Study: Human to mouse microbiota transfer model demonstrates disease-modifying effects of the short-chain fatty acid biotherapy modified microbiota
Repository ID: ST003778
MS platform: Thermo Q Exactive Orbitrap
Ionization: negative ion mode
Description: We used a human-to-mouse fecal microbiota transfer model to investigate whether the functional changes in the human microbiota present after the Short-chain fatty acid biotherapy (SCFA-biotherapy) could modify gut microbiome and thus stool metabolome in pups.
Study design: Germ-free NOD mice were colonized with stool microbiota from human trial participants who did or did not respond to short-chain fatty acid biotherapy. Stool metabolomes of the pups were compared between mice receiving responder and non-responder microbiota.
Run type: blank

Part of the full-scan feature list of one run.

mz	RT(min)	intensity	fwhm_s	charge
94.9737	17.67	3.0e4	23	-
526.7447	17.69	6.6e4	23	-
531.2544	17.69	6.6e4	83	-
415.8024	17.69	5.9e4	17	-
296.8781	17.69	5.7e4	13	-
374.8298	17.69	5.5e4	27	-
223.7981	17.69	4.1e4	132	-
199.1339	17.69	3.1e4	159	-
446.7936	17.70	6.4e4	35	-
428.7953	17.70	3.7e4	21	-
682.6807	17.70	3.3e4	16	-
518.7568	17.70	3.3e4	12	-
160.9732	17.70	2.9e4	7	-
94.9909	17.72	5.9e4	5	-
457.7892	17.72	4.3e4	17	-
116.9737	17.72	4.0e4	11	-
471.7923	17.72	4.0e4	18	-
444.7978	17.73	8.3e4	40	-
443.7845	17.73	3.9e4	7	-
571.7405	17.73	3.8e4	13	-
193.0506	17.73	3.2e4	44	-
437.7928	17.73	3.2e4	18	-
549.7453	17.73	3.1e4	6	-
610.7187	17.73	3.0e4	16	-
466.7888	17.75	9.6e4	36	-
418.8106	17.75	6.1e4	24	-
368.8389	17.75	4.4e4	32	-
378.8284	17.75	4.3e4	26	-
529.7532	17.75	3.6e4	18	-
489.7782	17.75	2.8e4	12	-
435.7990	17.77	4.6e4	27	-
560.7420	17.77	3.1e4	15	-
336.8702	17.77	3.0e4	26	-
488.7784	17.78	3.9e4	38	-
499.7754	17.78	3.3e4	14	-
468.7842	17.80	6.3e4	24	1
544.7688	17.80	3.9e4	50	-
460.7990	17.80	3.7e4	25	-
568.7315	17.80	3.7e4	24	-
343.8377	17.80	3.3e4	23	-
500.7715	17.80	3.0e4	7	-
159.0662	17.80	2.9e4	199	-
304.8589	17.81	9.6e4	37	-
532.7617	17.81	8.5e4	32	-
432.8154	17.81	6.4e4	26	-
354.8332	17.81	6.3e4	14	-
407.8150	17.81	5.8e4	23	-
101.9807	17.81	4.3e4	84	-
449.8011	17.81	4.3e4	38	-
572.7501	17.81	3.9e4	24	-
349.8542	17.83	9.8e4	41	-
385.8248	17.83	5.8e4	32	-
140.0353	17.83	2.9e4	56	-
594.7431	17.83	2.9e4	20	-
616.7364	17.85	5.1e4	49	-
427.8105	17.85	4.9e4	40	-
477.7848	17.85	3.8e4	16	-
452.8109	17.86	5.8e4	46	-
441.8142	17.86	4.0e4	50	-
541.7614	17.86	3.0e4	26	-
666.7071	17.86	3.0e4	8	-
516.7886	17.88	7.7e4	46	-
638.7274	17.88	3.7e4	26	-
357.8411	17.89	9.1e4	22	-
296.8748	17.89	8.3e4	41	-
377.8371	17.89	5.7e4	36	-
322.8710	17.89	4.9e4	34	-
478.7829	17.89	3.4e4	21	-
396.8209	17.89	3.4e4	38	-
591.7381	17.89	3.0e4	9	-
450.8155	17.91	1.1e5	51	-
510.7705	17.91	6.4e4	43	1
313.8600	17.91	6.1e4	28	-
404.8063	17.91	5.2e4	30	-
552.7576	17.91	4.8e4	32	-
438.8069	17.91	4.7e4	41	-
360.8502	17.91	4.2e4	32	-
524.7761	17.91	3.8e4	21	-
602.7272	17.91	3.0e4	11	-
419.8244	17.93	5.7e4	36	-
399.8272	17.94	6.4e4	27	-
469.7970	17.94	3.7e4	36	-
167.0576	17.94	3.3e4	69	-
386.8389	17.94	3.1e4	16	-
293.8643	17.96	4.2e4	46	-
636.7279	17.96	3.8e4	8	-
302.8963	17.96	3.4e4	45	-
563.7529	17.96	3.0e4	24	-
316.8682	17.97	8.2e4	44	-
513.7785	17.97	3.4e4	30	-
480.7930	17.99	4.2e4	33	-
416.8160	17.99	3.2e4	35	-
484.7969	17.99	3.1e4	23	-
533.7731	17.99	3.1e4	39	-
144.0665	17.99	2.9e4	28	-
413.8320	17.99	2.9e4	7	-
368.8699	18.01	5.9e4	46	-
491.7878	18.01	4.5e4	34	-
463.8061	18.01	3.4e4	39	-
100.9785	18.01	3.1e4	61	-
